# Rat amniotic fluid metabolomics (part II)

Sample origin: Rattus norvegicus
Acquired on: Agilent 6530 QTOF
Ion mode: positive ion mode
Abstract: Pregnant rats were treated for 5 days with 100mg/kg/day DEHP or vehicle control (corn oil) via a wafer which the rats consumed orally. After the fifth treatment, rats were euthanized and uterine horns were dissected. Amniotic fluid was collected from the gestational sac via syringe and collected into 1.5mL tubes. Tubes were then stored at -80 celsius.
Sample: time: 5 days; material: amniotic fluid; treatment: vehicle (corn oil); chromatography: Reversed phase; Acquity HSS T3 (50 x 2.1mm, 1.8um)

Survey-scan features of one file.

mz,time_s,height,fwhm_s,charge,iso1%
275.162,1349,3.1e3,4,-,-
338.262,1349,2.1e3,6,-,-
455.309,1349,1.9e3,2,-,-
341.184,1349,9.0e3,3,-,-
494.566,1349,4.9e3,3,1,43
608.561,1349,4.8e3,4,1,43
399.297,1349,3.8e3,5,-,-
340.220,1349,2.8e3,3,-,-
710.590,1349,2.7e3,5,1,56
518.333,1349,2.1e3,13,-,-
161.109,1349,2.0e3,15,-,-
333.241,1350,8.2e3,11,-,-
171.097,1350,4.1e3,4,-,-
443.330,1350,3.5e3,3,-,-
412.293,1350,2.6e3,2,-,-
203.052,1350,2.1e3,15,-,-
504.343,1350,9.0e3,3,-,-
317.181,1350,7.2e3,3,-,-
283.263,1350,6.9e3,7,1,19
292.258,1350,3.3e3,2,-,-
596.561,1350,2.9e3,3,1,43
159.093,1350,2.7e3,4,-,-
636.422,1350,2.2e3,4,-,-
336.247,1350,2.1e3,4,-,-
354.410,1351,1.1e4,3,1,27
548.371,1351,8.0e3,3,1,29
293.663,1351,8.0e3,4,-,-
193.126,1351,5.2e3,16,-,-
570.353,1351,4.5e3,4,1,43
634.574,1351,3.3e3,4,1,66
181.622,1351,3.2e3,7,-,-
97.971,1351,3.2e3,13,-,-
481.355,1351,2.7e3,4,-,-
168.016,1351,2.6e3,24,-,-
698.593,1351,2.2e3,4,-,-
309.215,1351,4.4e3,4,-,-
214.918,1351,4.2e3,11,-,-
365.260,1351,3.6e3,5,-,-
538.518,1351,2.5e3,2,-,-
211.933,1351,2.1e3,22,-,-
302.643,1351,2.0e3,2,-,-
376.319,1352,9.7e3,4,-,-
127.980,1352,5.3e3,11,-,-
371.244,1352,3.9e3,4,-,-
469.300,1352,3.5e3,3,-,-
371.238,1352,3.1e3,5,-,-
57.071,1352,2.0e3,13,-,-
92.474,1352,2.0e3,12,-,-
453.267,1353,1.1e4,3,1,27
464.315,1353,8.9e3,4,1,37
251.634,1353,6.2e3,3,-,-
413.270,1353,5.8e3,4,-,-
186.119,1353,4.9e3,15,-,-
348.287,1353,4.8e3,3,-,-
297.274,1353,3.3e3,3,-,-
486.300,1353,2.8e3,2,-,-
360.323,1353,2.4e3,6,-,-
640.586,1353,2.3e3,4,-,-
366.262,1353,2.3e3,4,-,-
441.301,1353,2.2e3,4,-,-
510.257,1353,1.9e3,4,-,-
449.369,1353,6.2e3,2,-,-
383.313,1353,3.8e3,4,-,-
313.269,1353,3.4e3,4,-,-
359.257,1353,2.8e3,5,-,-
352.182,1354,1.1e4,3,-,-
334.209,1354,8.8e3,2,-,-
704.447,1354,6.7e3,4,1,42
311.162,1354,4.9e3,4,-,-
321.242,1354,4.6e3,9,-,-
333.256,1354,3.2e3,2,-,-
427.385,1354,3.0e3,2,-,-
290.649,1354,2.7e3,2,-,-
323.640,1354,2.2e3,3,-,-
455.305,1354,2.0e3,4,-,-
360.710,1354,9.8e3,4,1,19
672.420,1354,5.3e3,4,1,47
427.285,1354,4.0e3,7,-,-
146.958,1354,2.6e3,32,-,-
549.345,1354,2.4e3,3,-,-
167.607,1354,2.3e3,3,-,-
650.439,1355,9.4e3,4,1,45
344.699,1355,3.7e3,5,-,-
454.283,1355,2.8e3,3,-,-
593.362,1355,2.5e3,3,-,-
362.231,1355,2.2e3,5,-,-
707.492,1355,9.7e3,3,-,-
357.242,1355,9.7e3,4,1,33
431.281,1355,7.1e3,4,2,35
274.172,1355,5.2e3,3,-,-
387.252,1355,5.0e3,3,2,38
161.609,1355,3.9e3,4,-,-
318.214,1355,2.8e3,3,-,-
607.384,1355,2.0e3,4,-,-
479.331,1355,2.0e3,5,-,-
273.667,1356,1.2e4,3,-,-
281.179,1356,1.1e4,5,-,-
381.214,1356,1.1e4,5,-,-
181.130,1356,9.6e3,5,-,-
598.386,1356,8.6e3,3,1,42
530.357,1356,7.5e3,3,-,-
409.269,1356,6.2e3,4,-,-
751.518,1356,5.9e3,3,1,46
205.633,1356,5.3e3,3,-,-
323.242,1356,5.0e3,13,-,-
795.542,1356,4.2e3,3,-,-
497.332,1356,3.9e3,4,-,-
519.337,1356,3.6e3,4,-,-
384.228,1356,3.4e3,3,-,-
281.243,1356,3.3e3,8,-,-
313.315,1356,3.2e3,4,-,-
563.359,1356,3.1e3,3,-,-
327.336,1356,2.8e3,4,-,-
541.353,1356,2.5e3,4,-,-
462.270,1356,2.5e3,2,2,58
439.310,1356,2.3e3,4,-,-
563.549,1356,2.1e3,4,-,-
318.672,1356,1.1e4,4,-,-
624.593,1356,6.3e3,4,1,51
255.213,1356,5.5e3,4,-,-
333.246,1356,5.0e3,2,-,-
127.977,1356,4.7e3,4,-,-
340.197,1356,3.9e3,5,-,-
409.118,1356,3.8e3,3,-,-
320.237,1356,3.7e3,5,-,-
288.243,1356,3.7e3,3,-,-
297.647,1356,3.0e3,3,-,-
638.398,1356,2.7e3,3,-,-
95.086,1356,2.7e3,3,-,-
303.232,1356,2.0e3,4,-,-
403.282,1357,5.9e3,6,-,-
338.680,1357,3.3e3,3,-,-
234.153,1357,2.0e3,7,-,-
573.324,1357,3.5e3,4,-,-
672.575,1357,3.1e3,11,-,-
181.630,1357,2.7e3,4,-,-
650.608,1357,2.5e3,5,-,-
161.117,1358,4.3e3,5,-,-
214.142,1358,3.9e3,11,-,-
422.300,1358,7.9e3,3,-,-
668.619,1358,2.5e3,3,-,-
559.381,1358,2.2e3,9,-,-
614.341,1359,8.9e3,2,-,-
447.800,1359,8.3e3,2,-,-
604.313,1359,8.0e3,2,-,-
291.648,1359,7.8e3,3,2,39
323.639,1359,7.2e3,3,-,-
562.330,1359,7.0e3,3,-,-
454.807,1359,6.8e3,3,2,64
312.162,1359,6.6e3,3,2,38
554.334,1359,6.6e3,2,-,-
402.775,1359,6.3e3,2,-,-
289.649,1359,4.9e3,3,-,-
606.321,1359,3.8e3,2,-,-
375.218,1359,3.7e3,2,-,-
730.465,1359,3.1e3,3,-,-
310.645,1359,2.7e3,2,-,-
306.671,1359,2.2e3,3,-,-
294.189,1359,2.0e3,3,-,-
552.330,1359,7.4e3,2,-,-
805.023,1359,4.9e3,2,-,-
553.331,1359,4.4e3,3,-,-
424.760,1360,1.1e4,3,2,61
890.559,1360,8.7e3,3,1,61
896.575,1360,7.7e3,2,1,61
469.081,1360,6.2e3,3,1,37
690.463,1360,4.7e3,3,1,47
185.107,1360,4.6e3,4,-,-
622.406,1360,3.8e3,3,-,-
666.435,1360,2.5e3,3,-,-
628.875,1360,9.1e3,2,-,-
464.316,1360,4.7e3,4,-,-
162.106,1360,2.9e3,4,-,-
463.334,1360,2.6e3,3,-,-
129.046,1360,2.6e3,4,-,-
123.046,1360,2.5e3,5,-,-
410.194,1360,2.1e3,2,-,-
636.444,1360,2.1e3,4,-,-
658.436,1360,1.9e3,3,-,-
433.782,1361,1.2e4,3,1,15
353.252,1361,6.0e3,2,1,27
378.167,1361,5.9e3,3,-,-
561.407,1361,3.6e3,6,-,-
425.168,1361,3.6e3,3,-,-
514.360,1361,2.9e3,2,-,-
735.414,1361,2.8e3,4,-,-
110.035,1361,2.6e3,2,-,-
521.365,1361,2.4e3,2,-,-
443.129,1361,2.1e3,3,-,-
136.059,1361,2.0e3,6,-,-
287.235,1361,5.7e3,3,-,-
350.238,1361,5.2e3,5,2,36
130.052,1361,3.5e3,4,-,-
355.198,1361,3.2e3,3,-,-
400.171,1361,2.9e3,2,-,-
711.402,1361,2.2e3,2,-,-
347.187,1361,2.1e3,3,-,-
647.434,1362,1.2e4,2,-,-
623.430,1362,7.9e3,3,-,-
363.287,1362,6.6e3,4,-,-
